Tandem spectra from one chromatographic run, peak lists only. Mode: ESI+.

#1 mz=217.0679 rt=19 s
#1 119.0339[10%]
#2 136.0611[23%]
#3 148.0607[100%]
#4 149.0678[5%]
#5 160.0610[95%]
#6 187.0849[7%]
#7 202.1096[19%]

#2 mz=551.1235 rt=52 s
#1 135.0448[11%]
#2 145.0259[8%]
#3 163.0379[100%]
#4 164.0425[11%]
#5 195.0876[42%]
#6 237.0134[7%]
#7 273.0312[7%]
#8 393.0497[5%]
#9 411.0591[17%]
#10 429.0722[20%]

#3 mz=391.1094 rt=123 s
#1 135.0430[4%]
#2 138.0649[12%]
#3 143.0016[5%]
#4 163.0383[21%]
#5 195.0871[100%]
#6 196.0901[10%]
#7 273.0270[5%]
#8 287.0632[6%]

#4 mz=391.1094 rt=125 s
#1 124.9907[6%]
#2 138.0656[18%]
#3 163.0380[21%]
#4 195.0871[100%]
#5 196.0887[7%]
#6 273.0280[5%]
#7 287.0681[5%]

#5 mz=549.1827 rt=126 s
#1 138.0656[4%]
#2 163.0384[26%]
#3 195.0874[100%]
#4 196.0897[10%]

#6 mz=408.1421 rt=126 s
#1 97.0748[5%]
#2 138.0675[7%]
#3 144.0358[16%]
#4 149.0813[6%]
#5 153.0416[13%]
#6 157.0392[6%]
#7 163.0431[6%]
#8 166.0436[26%]
#9 175.0509[16%]
#10 194.0781[12%]
#11 195.0866[25%]
#12 196.0508[11%]
#13 204.0610[28%]
#14 210.0766[11%]
#15 214.0585[7%]
#16 217.0689[69%]
#17 223.0686[14%]
#18 232.0720[79%]
#19 233.0298[7%]
#20 235.0805[16%]
#21 237.0311[6%]
#22 241.0765[100%]
#23 269.0549[13%]
#24 273.0490[9%]
#25 287.0665[19%]
#26 320.1057[29%]

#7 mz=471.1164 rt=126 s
#1 84.9588[7%]
#2 135.0448[9%]
#3 145.0266[10%]
#4 163.0380[100%]
#5 164.0415[5%]
#6 195.0886[13%]
#7 231.0166[6%]
#8 237.0052[5%]
#9 249.0302[5%]
#10 273.0279[16%]
#11 279.0391[5%]
#12 297.0535[18%]
#13 315.0595[22%]
#14 323.0457[4%]
#15 411.0575[10%]
#16 429.0711[16%]

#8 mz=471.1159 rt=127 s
#1 84.9600[17%]
#2 135.0435[8%]
#3 143.0013[5%]
#4 145.0284[12%]
#5 163.0388[100%]
#6 189.0042[5%]
#7 195.0854[13%]
#8 249.0263[8%]
#9 267.0364[5%]
#10 273.0276[18%]
#11 279.0381[5%]
#12 297.0526[17%]
#13 315.0607[18%]
#14 361.0424[5%]
#15 411.0605[21%]
#16 429.0711[13%]

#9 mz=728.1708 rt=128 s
#1 163.0379[19%]
#2 374.0749[5%]
#3 377.0842[100%]
#4 378.0873[14%]

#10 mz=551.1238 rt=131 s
#1 135.0466[8%]
#2 138.0676[7%]
#3 145.0308[6%]
#4 163.0384[99%]
#5 164.0424[13%]
#6 195.0872[100%]
#7 196.0900[9%]
#8 273.0302[5%]
#9 411.0615[10%]
#10 429.0708[12%]

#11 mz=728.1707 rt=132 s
#1 163.0393[37%]
#2 215.0512[6%]
#3 359.0738[7%]
#4 377.0841[100%]
#5 378.0903[15%]
#6 429.0771[4%]

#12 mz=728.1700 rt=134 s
#1 163.0384[41%]
#2 185.0167[5%]
#3 215.0482[5%]
#4 359.0729[5%]
#5 377.0841[100%]
#6 378.0851[12%]
#7 429.0695[7%]
#8 585.1056[6%]

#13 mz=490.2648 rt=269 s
#1 131.0823[4%]
#2 147.0423[80%]
#3 148.0463[6%]
#4 149.0607[10%]
#5 161.0582[6%]
#6 194.0919[9%]
#7 251.1053[5%]
#8 253.1219[6%]
#9 293.1570[9%]
#10 307.1730[11%]
#11 311.1638[27%]
#12 329.1749[100%]
#13 330.1774[22%]
#14 490.2642[93%]

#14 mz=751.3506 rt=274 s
#1 449.1644[4%]
#2 751.3518[100%]

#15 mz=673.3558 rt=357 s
#1 227.0896[1%]
#2 325.1750[1%]
#3 345.1215[1%]
#4 359.1495[1%]
#5 371.1648[12%]
#6 372.1711[3%]
#7 571.3121[1%]
#8 673.3564[100%]

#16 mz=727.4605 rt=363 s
#1 72.0814[8%]
#2 157.1323[15%]
#3 245.1887[4%]
#4 267.1705[6%]
#5 285.1789[6%]
#6 295.1664[29%]
#7 296.1641[6%]
#8 313.1761[50%]
#9 314.1812[8%]
#10 367.2401[5%]
#11 384.2478[7%]
#12 394.2342[64%]
#13 395.2368[17%]
#14 412.2457[100%]
#15 413.2468[28%]
#16 414.2480[8%]
#17 483.2805[63%]
#18 484.2852[12%]
#19 596.3652[7%]

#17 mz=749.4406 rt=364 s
#1 523.2770[3%]
#2 590.3531[4%]
#3 592.3286[3%]
#4 636.3558[18%]
#5 637.3631[7%]
#6 749.4399[100%]

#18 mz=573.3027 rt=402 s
#1 98.9842[5%]
#2 155.0110[14%]
#3 173.0182[4%]
#4 239.2348[7%]
#5 313.2747[100%]
#6 314.2756[25%]

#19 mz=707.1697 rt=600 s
#1 317.8806[2%]
#2 707.1691[100%]

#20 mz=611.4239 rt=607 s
#1 200.9540[9%]
#2 611.4218[100%]

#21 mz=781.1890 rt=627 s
#1 781.1895[100%]

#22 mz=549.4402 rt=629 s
#1 549.4393[100%]

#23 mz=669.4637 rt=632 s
#1 158.9650[5%]
#2 200.9540[6%]
#3 284.8137[14%]
#4 669.4688[100%]

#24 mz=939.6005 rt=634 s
#1 284.8155[4%]
#2 317.8822[5%]
#3 683.3670[7%]
#4 939.6010[100%]

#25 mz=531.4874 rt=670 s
#1 90.9768[5%]
#2 158.9637[12%]
#3 184.8916[3%]
#4 195.9691[7%]
#5 213.9805[4%]
#6 226.9502[8%]
#7 235.9650[3%]
#8 263.9575[3%]
#9 531.4852[100%]

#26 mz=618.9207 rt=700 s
#1 152.9619[14%]
#2 226.9548[15%]
#3 291.9362[18%]
#4 295.8938[15%]
#5 317.8760[15%]
#6 368.9491[17%]
#7 393.9754[23%]
#8 455.9867[21%]
#9 475.9901[37%]
#10 477.9872[39%]
#11 540.0065[100%]
#12 558.0141[42%]
#13 616.5784[16%]

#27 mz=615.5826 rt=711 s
#1 152.9634[2%]
#2 195.9703[3%]
#3 263.9580[3%]
#4 295.9077[2%]
#5 368.9507[5%]
#6 615.5820[100%]

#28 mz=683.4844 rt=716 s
#1 195.9733[5%]
#2 295.8966[6%]
#3 317.8693[7%]
#4 325.2182[5%]
#5 368.9528[7%]
#6 615.4967[100%]
#7 615.5685[8%]
#8 616.4971[39%]
#9 617.4963[10%]

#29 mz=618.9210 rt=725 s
#1 90.9768[15%]
#2 152.9628[13%]
#3 263.9557[14%]
#4 295.8923[12%]
#5 331.9604[11%]
#6 393.9694[19%]
#7 415.9752[14%]
#8 455.9847[19%]
#9 475.9938[36%]
#10 477.9914[37%]
#11 540.0034[87%]
#12 558.0190[19%]
#13 559.5143[11%]
#14 615.5837[100%]
#15 616.5024[13%]
#16 616.5843[72%]

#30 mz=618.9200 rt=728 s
#1 152.9643[27%]
#2 195.9699[26%]
#3 237.9833[17%]
#4 351.9598[17%]
#5 368.9471[38%]
#6 413.9752[24%]
#7 415.9589[19%]
#8 455.9814[22%]
#9 475.9938[32%]
#10 477.9921[32%]
#11 540.0073[100%]
#12 558.0181[22%]
#13 615.5840[94%]
#14 616.5860[87%]

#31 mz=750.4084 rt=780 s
#1 295.8965[4%]
#2 541.9358[4%]
#3 709.3815[100%]
#4 710.3824[49%]
#5 711.3751[37%]
#6 712.3846[14%]

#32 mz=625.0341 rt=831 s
#1 477.9894[5%]
#2 540.0049[12%]
#3 622.0288[100%]
#4 623.0317[19%]

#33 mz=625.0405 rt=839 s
#1 477.9896[4%]
#2 540.0063[11%]
#3 558.0154[4%]
#4 622.0291[100%]
#5 623.0324[17%]

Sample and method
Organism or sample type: Coffea arabica
Instrument: maXis
Caffeine: caffeinated
Method: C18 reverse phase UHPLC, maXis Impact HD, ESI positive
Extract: ethanol-water (19:1)
Latitude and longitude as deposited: 32.87 N, 117.23 W
Material: solid coffee (ground or whole beans)
Study: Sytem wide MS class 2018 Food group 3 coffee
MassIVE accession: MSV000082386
